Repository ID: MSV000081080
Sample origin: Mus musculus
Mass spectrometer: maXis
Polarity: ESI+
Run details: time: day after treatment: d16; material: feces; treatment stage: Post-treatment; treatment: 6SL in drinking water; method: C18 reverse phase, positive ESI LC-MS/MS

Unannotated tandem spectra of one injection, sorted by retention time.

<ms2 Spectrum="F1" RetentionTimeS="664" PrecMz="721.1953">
<peak_mz>117.096 359.238 373.257 409.807 433.308 445.288 467.827 489.339 489.839 518.359 621.443 677.489 701.512 701.844 702.172 718.761 719.007 721.196</peak_mz>
<rel>3 2 3 2 2 2 2 3 3 3 3 2 5 7 3 2 2 100</rel>
</ms2>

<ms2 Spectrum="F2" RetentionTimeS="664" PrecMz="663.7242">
<peak_mz>133.095 175.145 255.164 367.728 381.921 392.924 411.937 428.960 440.283 440.788 447.308 454.311 487.352 490.341 504.351 526.832 554.364 663.721</peak_mz>
<rel>7 8 9 7 7 7 8 8 8 7 13 10 8 7 8 7 7 100</rel>
</ms2>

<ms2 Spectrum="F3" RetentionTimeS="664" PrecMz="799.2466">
<peak_mz>143.100 438.295 490.329 491.370 504.356 555.896 584.423 687.167 687.408 687.510 690.018 735.540 735.871 750.210 750.548 750.879 751.540 799.244</peak_mz>
<rel>4 6 4 4 4 4 4 7 4 6 4 5 5 5 12 11 5 100</rel>
</ms2>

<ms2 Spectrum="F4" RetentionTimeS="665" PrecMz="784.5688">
<peak_mz>389.269 425.368 467.332 475.336 533.381 546.374 686.835 687.170 735.534 735.869 736.201 736.548 736.869 737.199 750.550 765.219 765.560 784.569</peak_mz>
<rel>5 4 4 4 5 5 6 7 8 19 19 11 6 5 5 5 4 100</rel>
</ms2>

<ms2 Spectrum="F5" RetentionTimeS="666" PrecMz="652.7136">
<peak_mz>117.097 186.132 196.155 229.975 313.227 358.239 362.898 386.257 406.757 445.961 463.314 465.984 555.382 628.914 635.447 637.960 649.967 652.716</peak_mz>
<rel>12 12 11 11 10 13 13 10 11 11 12 10 15 10 13 18 22 100</rel>
</ms2>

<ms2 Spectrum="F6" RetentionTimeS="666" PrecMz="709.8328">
<peak_mz>108.093 431.304 438.305 576.410 675.220 686.833 687.170 687.505 687.838 688.172 706.180 706.452 706.516 706.850 707.182 707.512 707.849 707.997</peak_mz>
<rel>10 13 11 9 10 100 88 61 25 11 40 8 80 78 51 15 13 9</rel>
</ms2>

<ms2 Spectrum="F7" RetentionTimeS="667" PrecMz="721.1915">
<peak_mz>117.096 175.145 233.186 344.232 373.258 375.248 409.289 431.296 433.291 460.319 489.341 489.859 491.341 505.359 576.911 607.437 685.747 721.192</peak_mz>
<rel>1 1 1 1 2 2 2 1 2 2 2 1 2 2 1 2 1 100</rel>
</ms2>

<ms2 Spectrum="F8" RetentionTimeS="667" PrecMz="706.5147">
<peak_mz>157.106 380.258 389.264 409.790 438.302 438.809 467.331 496.354 525.371 619.444 674.723 679.487 686.831 687.164 687.500 687.833 702.852 706.515</peak_mz>
<rel>3 4 4 3 4 3 5 3 3 3 3 3 18 15 8 6 3 100</rel>
</ms2>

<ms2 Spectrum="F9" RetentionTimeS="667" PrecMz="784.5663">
<peak_mz>366.242 373.256 380.269 381.252 439.303 467.322 497.341 525.367 686.834 687.148 720.863 721.180 735.532 735.870 736.200 736.528 736.868 784.567</peak_mz>
<rel>4 3 3 3 3 3 4 3 3 3 3 4 8 11 9 6 5 100</rel>
</ms2>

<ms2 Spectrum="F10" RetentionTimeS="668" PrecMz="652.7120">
<peak_mz>177.119 388.266 400.784 402.788 424.294 430.962 431.825 453.316 475.327 498.328 511.347 519.355 523.358 547.600 570.395 612.425 628.434 652.712</peak_mz>
<rel>14 15 9 9 10 9 9 11 13 11 10 14 12 9 12 13 13 100</rel>
</ms2>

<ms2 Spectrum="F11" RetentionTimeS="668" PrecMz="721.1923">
<peak_mz>344.233 380.266 389.268 402.278 409.284 431.302 438.310 438.801 447.307 489.341 496.361 505.356 525.373 547.385 549.390 621.445 665.476 721.193</peak_mz>
<rel>1 3 1 2 2 1 1 1 2 2 1 1 1 1 1 1 1 100</rel>
</ms2>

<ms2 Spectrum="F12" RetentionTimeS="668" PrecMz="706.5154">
<peak_mz>117.097 157.110 186.131 380.266 389.271 409.284 438.304 447.312 467.333 467.832 496.351 505.358 525.881 686.837 687.167 687.505 698.992 706.515</peak_mz>
<rel>2 2 2 3 2 3 3 2 3 3 3 2 2 5 5 3 2 100</rel>
</ms2>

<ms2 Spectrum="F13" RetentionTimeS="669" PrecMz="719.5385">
<peak_mz>380.265 389.269 402.283 409.285 431.299 433.294 438.819 447.311 460.824 467.330 467.828 496.349 505.358 549.385 576.407 605.940 607.433 621.447</peak_mz>
<rel>88 56 59 72 100 56 70 82 67 89 58 82 71 70 65 66 68 76</rel>
</ms2>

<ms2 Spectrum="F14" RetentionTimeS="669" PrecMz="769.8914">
<peak_mz>172.112 395.267 409.286 431.292 439.310 460.318 475.329 489.353 576.409 582.913 706.523 720.864 721.195 721.524 721.857 722.193 722.558 769.892</peak_mz>
<rel>4 3 4 3 4 4 3 3 3 3 4 8 16 14 10 4 4 100</rel>
</ms2>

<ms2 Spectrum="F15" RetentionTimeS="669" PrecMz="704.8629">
<peak_mz>313.211 351.240 380.261 380.763 389.270 409.285 409.791 438.309 447.312 467.329 496.349 496.851 525.875 563.399 621.442 679.490 701.841 702.175</peak_mz>
<rel>37 46 57 42 53 71 36 73 78 55 37 34 43 45 54 66 100 70</rel>
</ms2>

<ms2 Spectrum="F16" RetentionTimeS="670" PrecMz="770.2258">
<peak_mz>226.964 388.252 389.272 446.306 467.826 475.318 482.833 533.378 591.435 593.392 706.511 720.848 721.191 721.526 721.862 722.191 751.221 770.227</peak_mz>
<rel>5 5 6 4 4 8 4 7 4 4 4 5 25 15 18 10 4 100</rel>
</ms2>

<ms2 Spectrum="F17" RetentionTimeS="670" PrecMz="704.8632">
<peak_mz>117.096 215.159 380.264 380.766 389.270 409.286 409.788 438.307 438.805 447.315 467.332 496.352 496.854 505.356 563.403 621.444 679.493 701.844</peak_mz>
<rel>53 34 69 60 100 57 50 67 34 80 41 55 36 70 79 64 73 61</rel>
</ms2>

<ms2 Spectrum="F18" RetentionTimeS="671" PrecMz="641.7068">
<peak_mz>90.980 163.010 359.730 381.273 402.765 403.280 410.271 445.868 445.960 461.347 481.338 555.351 593.312 606.179 639.456 639.497 639.683 641.704</peak_mz>
<rel>14 15 10 11 10 29 13 11 11 11 10 11 10 12 10 10 10 100</rel>
</ms2>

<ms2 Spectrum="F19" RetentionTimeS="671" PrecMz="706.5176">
<peak_mz>117.097 380.269 389.270 409.286 409.786 438.310 438.810 447.314 467.333 467.840 496.353 505.361 525.376 563.402 621.445 622.454 679.497 706.518</peak_mz>
<rel>1 2 2 2 1 3 1 2 2 1 1 2 1 1 1 1 1 100</rel>
</ms2>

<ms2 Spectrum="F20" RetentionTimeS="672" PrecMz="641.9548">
<peak_mz>122.073 124.912 219.141 373.243 388.237 388.745 431.293 487.907 491.347 547.397 548.885 554.389 562.395 612.944 624.729 638.227 639.479 641.953</peak_mz>
<rel>6 7 7 7 6 7 11 7 7 6 10 9 10 7 7 6 7 100</rel>
</ms2>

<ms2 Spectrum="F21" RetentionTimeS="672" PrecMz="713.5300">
<peak_mz>117.098 327.244 373.253 402.276 431.299 434.302 438.817 447.310 467.344 467.825 489.343 496.354 496.857 505.354 518.364 538.877 711.253 711.507</peak_mz>
<rel>48 33 45 35 37 33 42 32 43 49 32 33 43 35 34 32 100 88</rel>
</ms2>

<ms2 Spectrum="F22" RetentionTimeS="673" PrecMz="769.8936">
<peak_mz>342.732 373.245 375.250 389.271 446.305 467.331 475.321 505.372 562.393 706.175 706.521 720.861 721.194 721.523 721.864 722.186 737.528 769.895</peak_mz>
<rel>1 2 2 1 2 1 1 2 1 2 2 4 10 3 2 2 2 100</rel>
</ms2>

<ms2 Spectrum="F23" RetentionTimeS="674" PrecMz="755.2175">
<peak_mz>366.256 380.264 438.310 452.814 467.327 482.334 593.423 598.936 706.181 706.518 706.850 707.190 707.541 707.862 736.537 751.223 753.535 755.218</peak_mz>
<rel>3 2 3 3 4 3 3 2 17 23 19 11 4 3 3 4 3 100</rel>
</ms2>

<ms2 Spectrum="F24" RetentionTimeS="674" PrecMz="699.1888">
<peak_mz>215.155 331.223 351.246 380.261 380.768 389.274 409.286 438.311 438.809 447.311 467.331 467.834 496.354 505.358 525.374 525.874 554.896 563.401</peak_mz>
<rel>51 56 80 93 86 65 81 94 74 65 100 87 100 76 82 50 59 69</rel>
</ms2>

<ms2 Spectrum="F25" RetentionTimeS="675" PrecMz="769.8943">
<peak_mz>194.134 295.211 342.236 388.262 424.795 446.309 447.318 453.312 475.333 525.372 706.183 706.520 706.853 720.855 721.191 721.528 721.852 769.894</peak_mz>
<rel>2 2 2 2 2 2 2 2 2 2 2 3 2 3 6 7 3 100</rel>
</ms2>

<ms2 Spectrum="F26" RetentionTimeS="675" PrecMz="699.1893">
<peak_mz>117.097 380.266 389.268 409.285 409.790 438.309 438.810 447.316 467.331 467.836 496.353 496.855 505.360 525.371 525.874 554.400 554.896 679.496</peak_mz>
<rel>56 49 42 75 45 100 51 46 92 43 74 42 50 47 33 38 37 41</rel>
</ms2>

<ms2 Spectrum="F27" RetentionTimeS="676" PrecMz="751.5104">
<peak_mz>351.240 389.275 447.312 466.316 477.332 482.326 511.858 535.373 563.417 705.850 706.182 706.516 706.851 707.184 707.522 707.855 721.191 748.286</peak_mz>
<rel>8 6 5 6 7 7 5 5 5 5 100 83 48 28 9 6 4 5</rel>
</ms2>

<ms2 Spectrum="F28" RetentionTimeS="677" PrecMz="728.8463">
<peak_mz>489.331 505.363 705.831 706.181 706.515 706.593 706.663 706.850 707.186 707.517 707.851 708.525 711.248 725.187 725.516 725.854 726.198 726.528</peak_mz>
<rel>4 6 4 74 100 7 6 72 42 16 6 4 4 5 6 5 5 9</rel>
</ms2>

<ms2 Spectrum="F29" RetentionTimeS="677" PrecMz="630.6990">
<peak_mz>193.018 226.970 343.237 345.194 352.725 375.254 381.264 431.311 474.328 483.815 494.343 496.866 499.018 525.373 554.410 554.907 599.930 630.704</peak_mz>
<rel>12 23 14 12 13 14 13 13 13 19 13 13 16 26 12 12 22 100</rel>
</ms2>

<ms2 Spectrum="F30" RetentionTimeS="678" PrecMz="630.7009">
<peak_mz>90.980 158.973 195.156 255.068 294.943 316.197 422.801 425.284 460.325 504.361 511.867 518.359 538.343 570.391 574.296 583.927 584.417 630.700</peak_mz>
<rel>9 9 8 9 9 10 9 11 13 10 8 9 8 9 11 9 12 100</rel>
</ms2>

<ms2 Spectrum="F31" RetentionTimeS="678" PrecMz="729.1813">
<peak_mz>460.319 705.196 706.181 706.516 706.688 706.734 706.852 707.187 707.522 707.849 711.814 725.532 725.863 726.206 726.529 726.859 726.964 727.541</peak_mz>
<rel>6 5 91 100 5 8 68 28 15 8 5 10 12 20 5 6 4 7</rel>
</ms2>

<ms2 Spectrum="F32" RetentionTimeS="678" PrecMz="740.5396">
<peak_mz>117.095 157.112 344.238 389.261 402.277 409.293 447.308 460.319 496.349 518.375 518.865 525.378 576.903 686.836 720.860 721.200 737.542 740.539</peak_mz>
<rel>5 4 5 3 6 4 4 4 4 8 5 5 6 4 6 8 8 100</rel>
</ms2>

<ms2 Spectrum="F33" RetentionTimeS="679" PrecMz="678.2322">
<peak_mz>439.319 446.303 453.315 482.333 489.347 519.949 533.449 541.885 583.898 590.816 608.330 626.966 627.439 639.814 651.460 674.733 675.205 678.230</peak_mz>
<rel>14 21 18 14 15 15 14 13 15 16 13 16 13 16 16 14 20 100</rel>
</ms2>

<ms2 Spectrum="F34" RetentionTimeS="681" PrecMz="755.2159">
<peak_mz>99.087 380.768 395.270 409.286 438.306 447.306 453.311 482.334 511.362 525.369 540.878 598.927 706.186 706.514 706.847 707.184 707.519 755.218</peak_mz>
<rel>2 2 3 3 3 2 2 3 2 2 2 2 3 8 9 5 2 100</rel>
</ms2>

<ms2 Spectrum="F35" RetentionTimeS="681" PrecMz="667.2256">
<peak_mz>214.810 226.964 306.870 308.904 403.269 411.957 436.305 439.322 455.308 468.318 513.694 515.873 519.849 563.395 621.439 641.963 663.972 667.225</peak_mz>
<rel>8 11 9 9 9 8 8 9 8 18 8 8 8 8 12 10 15 100</rel>
</ms2>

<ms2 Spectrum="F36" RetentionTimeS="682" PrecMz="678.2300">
<peak_mz>166.102 374.241 383.246 402.282 411.283 432.280 460.328 468.329 469.819 474.674 484.483 494.697 528.707 541.366 562.872 613.442 674.134 678.232</peak_mz>
<rel>8 9 8 10 8 10 8 12 9 9 8 8 8 11 8 10 8 100</rel>
</ms2>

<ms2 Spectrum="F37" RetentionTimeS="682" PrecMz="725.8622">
<peak_mz>117.096 158.970 313.207 371.257 447.317 466.327 467.827 496.363 505.357 583.403 685.236 706.181 706.512 706.852 707.194 720.557 722.746 725.861</peak_mz>
<rel>5 5 5 5 8 4 10 5 5 5 4 45 30 18 14 4 5 100</rel>
</ms2>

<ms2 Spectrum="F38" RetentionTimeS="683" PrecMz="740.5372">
<peak_mz>117.096 186.136 322.219 380.755 389.269 402.269 431.294 447.309 460.325 467.330 467.833 489.346 496.355 505.355 518.366 706.525 737.527 740.538</peak_mz>
<rel>2 2 1 2 2 2 2 2 3 2 2 2 2 1 2 1 2 100</rel>
</ms2>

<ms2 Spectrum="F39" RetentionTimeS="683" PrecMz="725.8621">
<peak_mz>117.094 176.144 351.237 408.288 409.285 438.308 438.806 467.330 505.362 563.402 574.437 603.433 621.441 690.502 706.182 706.513 706.849 725.863</peak_mz>
<rel>4 3 5 4 6 7 4 4 4 5 3 3 4 4 23 18 11 100</rel>
</ms2>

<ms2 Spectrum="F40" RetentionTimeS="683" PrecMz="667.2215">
<peak_mz>158.970 234.165 333.199 367.237 373.762 374.250 380.250 425.275 482.833 505.360 512.831 605.429 619.727 620.433 628.782 663.306 663.971 667.221</peak_mz>
<rel>9 11 10 9 8 8 14 8 9 11 8 9 11 11 9 8 12 100</rel>
</ms2>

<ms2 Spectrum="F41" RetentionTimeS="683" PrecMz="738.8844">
<peak_mz>215.158 313.212 389.268 409.284 409.788 431.294 433.295 438.307 460.827 467.828 525.373 563.401 621.451 689.492 724.520 736.516 736.769 737.016</peak_mz>
<rel>66 77 64 95 83 71 91 93 89 64 75 93 73 71 69 72 100 73</rel>
</ms2>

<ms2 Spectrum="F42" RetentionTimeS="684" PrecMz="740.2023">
<peak_mz>115.078 351.239 373.260 389.274 409.282 409.793 433.291 438.308 460.321 489.347 518.864 525.370 547.388 621.448 679.487 736.742 737.522 740.203</peak_mz>
<rel>2 2 2 2 2 2 2 2 2 2 2 2 2 2 2 2 2 100</rel>
</ms2>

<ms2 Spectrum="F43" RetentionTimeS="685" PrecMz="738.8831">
<peak_mz>117.095 344.228 380.262 431.297 433.296 438.305 447.309 460.319 467.330 467.827 505.349 518.359 547.389 679.491 736.520 736.535 736.769 737.020</peak_mz>
<rel>76 57 100 82 55 80 49 80 59 62 57 51 52 60 61 100 51 76</rel>
</ms2>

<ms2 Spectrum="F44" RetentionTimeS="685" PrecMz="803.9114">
<peak_mz>158.970 343.238 468.324 497.344 497.838 504.345 525.875 584.905 642.439 706.500 725.530 737.523 740.192 754.871 755.213 755.547 755.882 803.912</peak_mz>
<rel>6 5 6 5 4 4 3 7 4 5 3 3 5 4 12 4 10 100</rel>
</ms2>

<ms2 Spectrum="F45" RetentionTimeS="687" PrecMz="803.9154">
<peak_mz>99.086 186.134 467.325 468.319 554.401 725.524 725.861 726.535 740.213 746.193 754.900 755.214 755.549 755.904 765.890 796.580 798.572 803.914</peak_mz>
<rel>4 6 4 5 7 7 6 6 11 4 4 5 6 4 5 4 4 100</rel>
</ms2>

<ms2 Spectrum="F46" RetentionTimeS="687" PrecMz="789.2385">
<peak_mz>388.260 431.303 482.340 504.352 525.853 598.423 725.540 725.850 726.196 734.528 740.200 740.536 740.869 741.209 741.546 745.197 786.231 789.237</peak_mz>
<rel>5 4 4 5 4 3 3 4 4 4 15 24 11 14 6 3 4 100</rel>
</ms2>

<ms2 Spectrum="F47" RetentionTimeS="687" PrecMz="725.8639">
<peak_mz>117.094 175.140 313.212 351.243 380.263 409.284 409.786 438.308 438.809 447.313 467.328 496.353 505.357 525.377 563.402 583.416 679.495 725.865</peak_mz>
<rel>2 2 1 2 2 3 1 3 1 3 2 2 2 2 1 1 2 100</rel>
</ms2>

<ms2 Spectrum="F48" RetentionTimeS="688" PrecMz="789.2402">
<peak_mz>191.134 388.759 389.264 446.309 491.339 504.341 540.382 563.403 591.415 725.523 725.878 740.205 740.537 740.869 741.203 741.537 741.603 789.239</peak_mz>
<rel>3 4 5 4 4 6 4 3 3 7 5 7 12 10 8 10 4 100</rel>
</ms2>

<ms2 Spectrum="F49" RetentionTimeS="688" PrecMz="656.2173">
<peak_mz>136.087 315.202 343.237 349.168 367.921 381.326 389.271 402.273 415.779 435.288 449.982 468.320 494.356 511.372 526.853 592.398 592.915 656.217</peak_mz>
<rel>7 8 8 9 7 8 8 7 8 7 8 8 7 7 10 9 7 100</rel>
</ms2>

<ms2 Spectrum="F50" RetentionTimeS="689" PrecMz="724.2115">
<peak_mz>117.097 175.139 371.258 380.264 389.270 409.289 438.310 438.810 447.317 467.332 496.354 505.361 525.376 525.881 554.395 563.400 621.453 679.488</peak_mz>
<rel>39 46 51 55 51 71 100 44 53 45 78 48 41 43 76 51 57 59</rel>
</ms2>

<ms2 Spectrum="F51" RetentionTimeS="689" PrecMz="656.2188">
<peak_mz>305.172 381.753 383.248 397.274 402.254 417.279 439.305 446.300 518.355 524.948 547.407 554.400 556.396 569.426 577.402 636.058 653.412 656.215</peak_mz>
<rel>7 7 8 7 7 6 9 7 7 7 7 8 8 8 10 7 8 100</rel>
</ms2>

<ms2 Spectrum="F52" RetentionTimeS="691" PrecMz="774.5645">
<peak_mz>409.783 467.326 511.851 540.871 569.900 612.432 679.493 725.525 725.861 726.202 726.532 726.867 727.195 737.536 755.206 771.560 771.891 774.562</peak_mz>
<rel>5 6 5 5 7 5 7 16 51 25 24 13 5 7 6 5 6 100</rel>
</ms2>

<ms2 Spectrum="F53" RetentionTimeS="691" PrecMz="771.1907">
<peak_mz>115.081 409.282 424.298 453.317 453.812 496.854 525.377 540.376 720.529 725.527 725.864 726.197 726.529 726.866 727.201 738.543 740.882 769.256</peak_mz>
<rel>6 9 7 11 7 6 8 6 7 53 100 48 36 16 8 7 6 6</rel>
</ms2>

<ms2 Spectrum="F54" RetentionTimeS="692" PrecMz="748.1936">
<peak_mz>255.071 373.249 460.319 668.498 676.468 715.002 720.520 725.329 725.527 725.866 726.104 726.195 726.532 726.674 726.872 727.733 744.857 745.557</peak_mz>
<rel>8 5 5 5 5 15 5 6 91 100 6 85 43 6 8 6 11 9</rel>
</ms2>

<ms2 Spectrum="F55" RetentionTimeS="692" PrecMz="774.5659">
<peak_mz>117.096 139.079 291.232 361.236 371.258 438.812 511.349 540.381 554.906 725.527 725.617 725.861 726.201 726.533 726.864 727.206 730.740 774.566</peak_mz>
<rel>4 4 3 4 5 3 3 3 3 21 4 27 24 14 8 8 3 100</rel>
</ms2>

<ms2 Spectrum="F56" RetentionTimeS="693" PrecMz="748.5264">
<peak_mz>343.242 437.292 714.757 725.528 725.613 725.863 726.120 726.197 726.444 726.531 726.866 726.956 727.207 727.957 744.880 745.210 745.878 746.551</peak_mz>
<rel>8 7 9 64 8 100 9 69 7 34 16 5 7 6 8 8 8 6</rel>
</ms2>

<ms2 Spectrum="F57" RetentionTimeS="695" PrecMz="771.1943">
<peak_mz>335.234 337.220 380.267 380.772 420.289 424.293 438.315 453.309 467.331 482.342 482.836 725.534 725.868 726.204 726.536 726.863 737.547 769.552</peak_mz>
<rel>8 12 19 8 9 10 7 7 7 8 7 79 100 58 50 14 8 10</rel>
</ms2>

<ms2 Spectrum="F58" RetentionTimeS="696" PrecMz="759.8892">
<peak_mz>87.051 289.195 409.783 460.319 460.828 518.364 525.366 613.955 621.452 670.735 706.196 725.519 737.529 740.206 740.530 740.893 741.273 759.892</peak_mz>
<rel>5 5 5 6 8 5 5 5 6 5 10 5 5 20 13 5 5 100</rel>
</ms2>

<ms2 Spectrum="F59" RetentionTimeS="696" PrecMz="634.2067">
<peak_mz>158.972 244.171 328.216 330.251 385.243 399.093 422.210 432.307 439.312 467.334 475.101 489.363 491.212 494.659 532.052 554.407 584.919 634.205</peak_mz>
<rel>20 14 13 12 12 12 12 12 13 12 13 14 12 15 12 18 16 100</rel>
</ms2>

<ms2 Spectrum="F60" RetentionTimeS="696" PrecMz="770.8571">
<peak_mz>172.117 438.315 438.819 447.312 453.312 453.816 467.331 496.359 511.357 535.369 560.411 563.413 569.418 725.534 725.863 726.205 726.543 726.878</peak_mz>
<rel>7 7 8 13 10 7 8 8 10 6 6 7 7 65 100 64 53 10</rel>
</ms2>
